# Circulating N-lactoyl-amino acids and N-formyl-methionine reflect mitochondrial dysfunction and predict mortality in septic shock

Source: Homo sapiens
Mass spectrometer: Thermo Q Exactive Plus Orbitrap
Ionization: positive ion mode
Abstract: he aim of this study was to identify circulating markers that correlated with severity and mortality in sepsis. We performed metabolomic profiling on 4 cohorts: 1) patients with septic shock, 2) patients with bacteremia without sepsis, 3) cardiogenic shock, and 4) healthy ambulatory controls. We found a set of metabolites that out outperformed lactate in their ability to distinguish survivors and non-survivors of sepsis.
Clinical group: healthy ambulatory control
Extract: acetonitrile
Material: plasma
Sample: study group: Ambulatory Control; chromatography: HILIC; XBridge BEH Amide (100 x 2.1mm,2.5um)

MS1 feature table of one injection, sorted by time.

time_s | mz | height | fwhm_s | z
298 | 244.111 | 1.0e5 | 8 | -
298 | 338.130 | 9.8e4 | 7 | -
298 | 210.160 | 9.1e4 | 6 | -
298 | 170.042 | 8.8e4 | 7 | -
298 | 350.049 | 8.7e4 | 12 | -
298 | 187.108 | 8.2e4 | 16 | -
298 | 180.102 | 7.1e4 | 7 | -
298 | 422.010 | 5.4e4 | 8 | -
298 | 88.021 | 4.1e4 | 7 | -
299 | 205.121 | 8.4e5 | 7 | -
299 | 316.982 | 3.8e5 | 8 | -
299 | 167.031 | 3.1e5 | 7 | -
299 | 388.081 | 1.2e5 | 5 | -
299 | 82.065 | 1.2e5 | 8 | -
299 | 188.176 | 6.0e4 | 6 | -
300 | 100.076 | 4.4e5 | 11 | -
300 | 184.058 | 1.1e5 | 6 | -
300 | 143.118 | 8.6e4 | 5 | -
302 | 246.094 | 8.2e5 | 6 | -
302 | 168.063 | 8.0e5 | 6 | -
302 | 116.111 | 7.3e5 | 6 | -
302 | 252.115 | 5.8e5 | 6 | -
302 | 116.057 | 4.9e5 | 7 | -
302 | 197.090 | 4.7e5 | 5 | -
302 | 224.113 | 2.4e5 | 15 | -
302 | 410.063 | 1.9e5 | 5 | -
302 | 419.103 | 1.1e5 | 6 | -
302 | 780.550 | 8.5e4 | 9 | -
302 | 211.012 | 7.6e4 | 11 | -
303 | 233.063 | 7.9e5 | 6 | -
303 | 160.037 | 7.1e5 | 7 | -
303 | 204.030 | 3.3e5 | 8 | -
303 | 333.030 | 2.9e5 | 3 | -
303 | 408.073 | 2.7e5 | 6 | -
303 | 228.086 | 2.7e5 | 7 | -
303 | 414.094 | 2.3e5 | 5 | -
303 | 228.010 | 1.9e5 | 7 | -
303 | 430.161 | 1.5e5 | 10 | -
303 | 95.060 | 1.5e5 | 13 | -
303 | 230.133 | 1.5e5 | 12 | -
303 | 153.064 | 1.4e5 | 10 | -
303 | 307.065 | 1.2e5 | 6 | -
303 | 386.124 | 8.2e4 | 19 | -
303 | 413.083 | 8.2e4 | 6 | -
303 | 71.072 | 5.2e4 | 6 | -
304 | 383.115 | 7.0e5 | 8 | 1
304 | 199.069 | 5.9e5 | 5 | -
304 | 134.092 | 5.8e5 | 6 | -
304 | 403.141 | 5.5e5 | 14 | -
304 | 131.081 | 4.8e5 | 6 | -
304 | 158.092 | 2.8e5 | 7 | -
304 | 157.097 | 2.6e5 | 12 | -
304 | 219.047 | 2.6e5 | 8 | -
304 | 231.134 | 2.5e5 | 6 | -
304 | 102.055 | 2.4e5 | 22 | -
304 | 226.068 | 2.1e5 | 6 | -
304 | 252.095 | 2.0e5 | 5 | -
304 | 225.067 | 1.9e5 | 6 | -
304 | 299.085 | 1.3e5 | 5 | -
304 | 71.062 | 1.1e5 | 7 | -
304 | 572.233 | 7.9e4 | 7 | -
304 | 388.132 | 7.4e4 | 10 | -
304 | 279.159 | 6.7e4 | 8 | -
304 | 112.076 | 5.3e4 | 21 | -
304 | 74.024 | 4.2e4 | 8 | -
305 | 158.067 | 9.0e5 | 10 | -
305 | 124.043 | 5.8e5 | 7 | -
305 | 118.122 | 5.0e5 | 19 | -
305 | 395.156 | 4.5e5 | 8 | -
305 | 221.063 | 3.8e5 | 8 | -
305 | 396.126 | 3.4e5 | 14 | -
305 | 359.124 | 2.9e5 | 9 | -
305 | 98.060 | 2.1e5 | 10 | -
305 | 288.084 | 2.0e5 | 5 | -
305 | 249.096 | 1.8e5 | 14 | -
305 | 136.022 | 1.7e5 | 47 | -
305 | 413.095 | 1.5e5 | 16 | -
305 | 169.058 | 1.5e5 | 8 | -
305 | 150.000 | 1.4e5 | 7 | -
305 | 359.135 | 1.4e5 | 8 | -
305 | 402.146 | 1.2e5 | 14 | -
305 | 161.128 | 1.2e5 | 19 | -
305 | 189.087 | 1.1e5 | 7 | -
305 | 547.102 | 1.1e5 | 6 | -
305 | 95.049 | 1.1e5 | 13 | -
305 | 224.095 | 8.3e4 | 19 | -
306 | 225.046 | 6.2e5 | 14 | -
306 | 174.087 | 4.9e5 | 18 | 1
306 | 174.124 | 3.7e5 | 7 | -
306 | 230.113 | 3.5e5 | 6 | -
306 | 261.088 | 3.0e5 | 14 | -
306 | 227.083 | 2.8e5 | 8 | -
306 | 390.105 | 2.4e5 | 13 | -
306 | 178.053 | 2.3e5 | 6 | -
306 | 509.162 | 1.9e5 | 5 | -
306 | 339.038 | 1.7e5 | 12 | -
306 | 245.149 | 1.5e5 | 16 | -
306 | 228.975 | 1.5e5 | 6 | -
306 | 175.119 | 1.1e5 | 25 | -
306 | 361.019 | 6.9e4 | 12 | -
306 | 457.161 | 5.7e4 | 9 | -
307 | 218.113 | 6.0e5 | 6 | -
307 | 243.095 | 3.1e5 | 5 | -
307 | 159.076 | 2.2e5 | 6 | -
307 | 217.118 | 2.0e5 | 7 | -
307 | 203.066 | 1.9e5 | 12 | -
307 | 99.055 | 1.9e5 | 25 | -
307 | 333.176 | 1.8e5 | 5 | -
307 | 142.063 | 1.5e5 | 5 | -
307 | 247.059 | 1.3e5 | 10 | -
307 | 227.944 | 1.3e5 | 6 | -
307 | 241.129 | 1.2e5 | 7 | -
307 | 196.082 | 9.5e4 | 7 | -
307 | 504.206 | 9.0e4 | 5 | -
307 | 98.035 | 8.5e4 | 9 | -
307 | 409.112 | 7.4e4 | 10 | -
307 | 96.068 | 7.3e4 | 5 | -
307 | 254.066 | 6.8e4 | 6 | -
307 | 783.571 | 6.2e4 | 15 | -
307 | 786.599 | 5.9e4 | 15 | -
307 | 162.022 | 5.7e4 | 9 | -
307 | 133.097 | 5.3e4 | 12 | -
307 | 806.567 | 5.3e4 | 16 | -
307 | 318.970 | 4.6e4 | 7 | -
309 | 147.047 | 8.8e5 | 6 | -
309 | 80.948 | 8.2e5 | 11 | -
309 | 204.087 | 7.5e5 | 6 | -
309 | 86.096 | 6.9e5 | 9 | -
309 | 164.074 | 6.2e5 | 6 | -
309 | 119.016 | 5.7e5 | 10 | -
309 | 201.087 | 4.9e5 | 6 | -
309 | 96.044 | 4.3e5 | 6 | -
309 | 147.076 | 3.8e5 | 15 | -
309 | 334.093 | 3.8e5 | 8 | -
309 | 197.053 | 3.7e5 | 12 | -
309 | 188.070 | 3.7e5 | 14 | -
309 | 130.050 | 3.7e5 | 16 | -
309 | 406.233 | 3.4e5 | 9 | 1
309 | 150.077 | 3.2e5 | 6 | -
309 | 82.945 | 3.0e5 | 9 | -
309 | 186.076 | 2.8e5 | 7 | -
309 | 209.085 | 2.5e5 | 7 | -
309 | 119.049 | 2.5e5 | 12 | -
309 | 84.044 | 2.3e5 | 24 | -
309 | 126.055 | 2.1e5 | 7 | -
309 | 221.113 | 2.1e5 | 5 | -
309 | 147.044 | 1.9e5 | 12 | -
309 | 115.050 | 1.7e5 | 8 | -
309 | 392.166 | 1.5e5 | 10 | -
309 | 184.072 | 1.5e5 | 7 | -
309 | 203.102 | 1.5e5 | 11 | -
309 | 160.060 | 1.4e5 | 9 | -
309 | 238.155 | 1.2e5 | 5 | -
309 | 386.145 | 1.2e5 | 10 | -
309 | 137.079 | 1.2e5 | 11 | -
309 | 220.118 | 1.1e5 | 5 | -
309 | 192.087 | 1.1e5 | 7 | -
309 | 109.029 | 1.0e5 | 9 | -
309 | 166.081 | 9.7e4 | 8 | -
309 | 187.079 | 9.6e4 | 9 | -
309 | 133.061 | 9.1e4 | 5 | -
309 | 115.087 | 8.7e4 | 11 | -
309 | 177.033 | 7.5e4 | 7 | -
309 | 127.087 | 7.1e4 | 18 | -
309 | 203.068 | 6.6e4 | 8 | -
309 | 178.086 | 6.3e4 | 8 | -
309 | 199.180 | 6.0e4 | 18 | -
309 | 195.121 | 5.5e4 | 18 | -
309 | 145.061 | 5.3e4 | 14 | -
309 | 408.179 | 5.1e4 | 14 | -
309 | 121.065 | 4.5e4 | 7 | -
309 | 138.906 | 4.1e4 | 7 | -
309 | 138.066 | 4.0e4 | 17 | -
309 | 346.009 | 4.0e4 | 7 | -
310 | 161.092 | 8.2e5 | 6 | -
310 | 150.058 | 7.2e5 | 9 | -
310 | 89.042 | 4.8e5 | 8 | -
310 | 340.113 | 2.4e5 | 8 | -
310 | 163.060 | 2.2e5 | 9 | -
310 | 133.032 | 2.2e5 | 9 | -
310 | 123.055 | 2.0e5 | 12 | -
310 | 203.114 | 1.5e5 | 8 | -
310 | 175.071 | 1.4e5 | 6 | -
310 | 317.128 | 1.4e5 | 5 | -
310 | 158.045 | 9.4e4 | 6 | -
310 | 238.074 | 8.3e4 | 5 | -
310 | 181.072 | 7.9e4 | 14 | -
310 | 112.050 | 7.4e4 | 16 | -
311 | 145.049 | 5.1e5 | 11 | -
311 | 151.070 | 3.7e5 | 8 | -
311 | 127.039 | 3.0e5 | 9 | -
311 | 97.028 | 2.9e5 | 9 | -
311 | 102.045 | 2.4e5 | 8 | -
311 | 133.059 | 1.6e5 | 9 | -
311 | 246.145 | 1.1e5 | 7 | -
311 | 169.080 | 1.1e5 | 9 | -
311 | 185.103 | 9.4e4 | 9 | -
311 | 115.049 | 7.2e4 | 7 | -
311 | 118.082 | 7.1e4 | 11 | -
311 | 293.098 | 5.9e4 | 5 | -
311 | 88.058 | 4.4e4 | 40 | -
312 | 86.096 | 7.5e5 | 8 | -
312 | 174.112 | 7.5e5 | 6 | -
312 | 162.076 | 7.3e5 | 13 | -
312 | 317.056 | 5.4e5 | 23 | 1
312 | 168.096 | 4.3e5 | 11 | -
312 | 205.097 | 4.3e5 | 12 | -
312 | 123.044 | 4.3e5 | 12 | -
312 | 203.045 | 4.0e5 | 7 | -
312 | 120.081 | 3.9e5 | 15 | -
312 | 144.065 | 3.4e5 | 14 | -
312 | 239.106 | 1.6e5 | 12 | -
312 | 214.130 | 1.4e5 | 6 | -
312 | 166.058 | 1.3e5 | 12 | -
312 | 463.157 | 1.3e5 | 6 | -
312 | 281.164 | 1.1e5 | 5 | -
312 | 178.071 | 1.1e5 | 7 | -
312 | 184.133 | 1.1e5 | 8 | -
312 | 96.922 | 8.9e4 | 9 | -
312 | 104.053 | 8.3e4 | 13 | -
312 | 118.083 | 7.5e4 | 7 | -
312 | 142.050 | 7.5e4 | 6 | -
312 | 365.105 | 7.1e4 | 6 | -
312 | 483.147 | 6.8e4 | 8 | -
312 | 126.091 | 5.8e4 | 14 | -
312 | 101.071 | 5.7e4 | 21 | -
312 | 99.044 | 5.7e4 | 14 | -
312 | 810.599 | 5.6e4 | 14 | -
312 | 109.060 | 5.4e4 | 6 | -
312 | 371.125 | 5.0e4 | 7 | -
312 | 189.074 | 4.9e4 | 9 | -
312 | 269.113 | 4.9e4 | 10 | -
312 | 89.035 | 4.7e4 | 8 | -
312 | 89.071 | 4.7e4 | 17 | -
312 | 107.049 | 4.4e4 | 13 | -
312 | 154.061 | 4.1e4 | 13 | -
312 | 167.093 | 3.8e4 | 8 | -
313 | 519.220 | 8.4e5 | 5 | 1
313 | 80.049 | 7.1e5 | 32 | 1
313 | 74.060 | 5.5e5 | 8 | -
313 | 277.089 | 5.4e5 | 5 | -
313 | 194.117 | 4.4e5 | 38 | -
313 | 104.074 | 3.1e5 | 6 | -
313 | 88.039 | 2.8e5 | 6 | -
313 | 514.264 | 2.7e5 | 5 | -
313 | 104.074 | 2.5e5 | 6 | -
313 | 104.067 | 2.3e5 | 6 | -
313 | 281.113 | 2.2e5 | 5 | -
313 | 111.055 | 2.1e5 | 25 | -
313 | 285.116 | 1.9e5 | 7 | -
313 | 303.195 | 1.7e5 | 5 | -
313 | 421.151 | 1.5e5 | 5 | -
313 | 188.092 | 1.2e5 | 12 | -
313 | 309.105 | 1.1e5 | 5 | -
313 | 209.059 | 1.1e5 | 8 | -
313 | 165.058 | 1.1e5 | 5 | -
313 | 179.048 | 1.1e5 | 5 | -
313 | 104.075 | 1.0e5 | 6 | -
313 | 150.086 | 9.9e4 | 12 | -
313 | 82.065 | 9.2e4 | 8 | -
313 | 104.066 | 8.6e4 | 5 | -
313 | 100.039 | 6.6e4 | 18 | -
313 | 469.095 | 6.4e4 | 5 | -
313 | 269.074 | 6.3e4 | 5 | -
313 | 209.092 | 6.1e4 | 12 | -
313 | 76.039 | 5.5e4 | 15 | -
313 | 218.138 | 5.2e4 | 9 | -
313 | 214.118 | 4.1e4 | 10 | -
313 | 146.980 | 4.0e4 | 14 | -
313 | 787.602 | 3.6e4 | 8 | -
313 | 172.133 | 3.4e4 | 13 | -
314 | 343.063 | 8.6e5 | 6 | 1
314 | 263.074 | 6.9e5 | 6 | 1
314 | 142.086 | 4.3e5 | 8 | -
314 | 156.077 | 3.0e5 | 18 | -
314 | 283.140 | 2.7e5 | 5 | -
314 | 190.107 | 2.5e5 | 11 | -
314 | 307.026 | 2.2e5 | 10 | -
314 | 202.068 | 1.6e5 | 7 | -
314 | 313.046 | 1.6e5 | 10 | -
314 | 208.088 | 1.5e5 | 6 | -
314 | 147.113 | 1.1e5 | 18 | -
314 | 321.081 | 1.1e5 | 7 | -
314 | 254.100 | 1.0e5 | 6 | -
314 | 270.095 | 1.0e5 | 6 | -
314 | 127.032 | 9.3e4 | 5 | -
314 | 306.030 | 9.0e4 | 8 | -
314 | 136.062 | 8.8e4 | 19 | -
314 | 501.198 | 7.3e4 | 20 | -
314 | 243.134 | 7.1e4 | 18 | -
314 | 126.066 | 4.0e4 | 13 | -
314 | 312.050 | 4.0e4 | 7 | -
316 | 132.077 | 9.0e5 | 7 | -
316 | 245.083 | 7.7e5 | 5 | -
316 | 127.050 | 7.1e5 | 6 | -
316 | 229.088 | 5.9e5 | 5 | -
316 | 198.124 | 2.2e5 | 5 | -
316 | 191.103 | 2.1e5 | 7 | -
316 | 413.141 | 2.0e5 | 5 | -
316 | 164.092 | 1.9e5 | 7 | -
316 | 307.138 | 1.5e5 | 5 | -
316 | 146.092 | 1.5e5 | 7 | -
316 | 202.101 | 1.2e5 | 6 | -
316 | 318.095 | 1.2e5 | 5 | -
316 | 349.151 | 1.1e5 | 5 | -
316 | 202.082 | 1.0e5 | 6 | -
316 | 324.115 | 9.8e4 | 5 | -
316 | 271.092 | 8.7e4 | 5 | -
316 | 189.123 | 6.3e4 | 5 | -
316 | 73.076 | 5.1e4 | 17 | -
316 | 265.104 | 5.0e4 | 7 | -
316 | 208.118 | 4.9e4 | 5 | -
316 | 289.071 | 4.9e4 | 7 | -
316 | 180.069 | 4.7e4 | 6 | -
316 | 206.029 | 4.1e4 | 6 | -
317 | 285.156 | 5.2e5 | 6 | -
317 | 191.017 | 4.5e5 | 7 | -
317 | 334.139 | 3.2e5 | 6 | -
317 | 205.118 | 3.0e5 | 8 | -
317 | 262.128 | 2.8e5 | 6 | -
317 | 110.071 | 1.6e5 | 18 | -
317 | 161.038 | 9.7e4 | 7 | -
317 | 258.108 | 8.2e4 | 6 | -
317 | 182.091 | 7.8e4 | 14 | -
317 | 194.102 | 7.8e4 | 17 | -
317 | 124.039 | 7.3e4 | 19 | -
317 | 270.121 | 5.8e4 | 5 | -
317 | 172.072 | 5.7e4 | 19 | -
317 | 227.139 | 5.2e4 | 6 | -
317 | 784.582 | 5.1e4 | 12 | -
317 | 216.123 | 4.5e4 | 7 | -
317 | 85.065 | 4.0e4 | 5 | -
317 | 118.091 | 4.0e4 | 7 | -
317 | 314.147 | 3.4e4 | 11 | -
317 | 158.118 | 3.0e4 | 13 | -
318 | 90.055 | 7.3e5 | 4 | -
318 | 210.062 | 2.4e5 | 5 | -
318 | 245.161 | 2.3e5 | 6 | -
318 | 215.139 | 2.2e5 | 21 | -
318 | 337.064 | 2.1e5 | 5 | -
318 | 268.148 | 1.8e5 | 6 | -
318 | 257.149 | 1.2e5 | 7 | -
318 | 170.033 | 1.1e5 | 5 | -
318 | 337.142 | 1.1e5 | 15 | -
318 | 227.103 | 1.0e5 | 14 | -
318 | 245.138 | 8.7e4 | 4 | -
318 | 228.098 | 7.6e4 | 6 | -
318 | 213.123 | 6.8e4 | 7 | -
318 | 255.145 | 5.9e4 | 6 | -
318 | 76.076 | 5.5e4 | 9 | -
318 | 172.097 | 4.8e4 | 9 | -
318 | 234.133 | 3.9e4 | 6 | -
318 | 130.159 | 3.8e4 | 13 | -
318 | 155.070 | 3.1e4 | 7 | -
319 | 88.076 | 5.2e5 | 45 | -
319 | 75.055 | 2.0e5 | 13 | -
319 | 267.120 | 1.4e5 | 7 | -
319 | 212.092 | 6.8e4 | 5 | -
319 | 485.084 | 3.6e4 | 6 | -
320 | 114.091 | 8.1e5 | 13 | 1
320 | 212.999 | 7.9e5 | 5 | -
320 | 131.118 | 7.1e5 | 10 | 1
320 | 195.038 | 3.6e5 | 4 | -
320 | 417.198 | 3.5e5 | 6 | 1
320 | 93.065 | 3.3e5 | 6 | -
320 | 381.028 | 3.0e5 | 7 | -
320 | 233.063 | 2.2e5 | 7 | -
320 | 218.081 | 2.1e5 | 6 | -
320 | 173.056 | 1.7e5 | 5 | -
320 | 91.058 | 1.5e5 | 5 | -
320 | 549.056 | 9.7e4 | 4 | -
320 | 254.026 | 7.2e4 | 6 | -
320 | 349.073 | 7.0e4 | 8 | -
320 | 175.144 | 6.7e4 | 7 | -
320 | 230.186 | 4.3e4 | 6 | -
322 | 245.107 | 8.8e5 | 5 | 1
322 | 293.063 | 5.4e5 | 4 | -
322 | 228.973 | 4.5e5 | 5 | -
322 | 159.076 | 4.2e5 | 5 | -
322 | 131.082 | 3.1e5 | 5 | -
322 | 104.992 | 7.5e4 | 10 | -
322 | 88.022 | 3.1e4 | 7 | -
323 | 219.027 | 6.1e5 | 5 | -
323 | 160.097 | 5.6e5 | 9 | 1
323 | 225.047 | 5.2e5 | 5 | -
323 | 244.947 | 4.4e5 | 5 | -
323 | 129.066 | 2.8e5 | 26 | -
323 | 375.098 | 1.5e5 | 5 | -
323 | 97.076 | 3.6e4 | 20 | -
324 | 137.943 | 5.4e5 | 4 | -
324 | 283.062 | 4.0e5 | 5 | -
324 | 78.956 | 2.2e5 | 6 | -
324 | 176.128 | 1.3e5 | 7 | -
324 | 146.118 | 9.9e4 | 5 | -
324 | 116.107 | 5.2e4 | 18 | -
325 | 204.042 | 2.5e5 | 5 | -
325 | 198.053 | 2.1e5 | 6 | -
325 | 179.982 | 2.0e5 | 6 | -
325 | 200.068 | 1.5e5 | 6 | -
325 | 370.753 | 1.4e5 | 6 | -
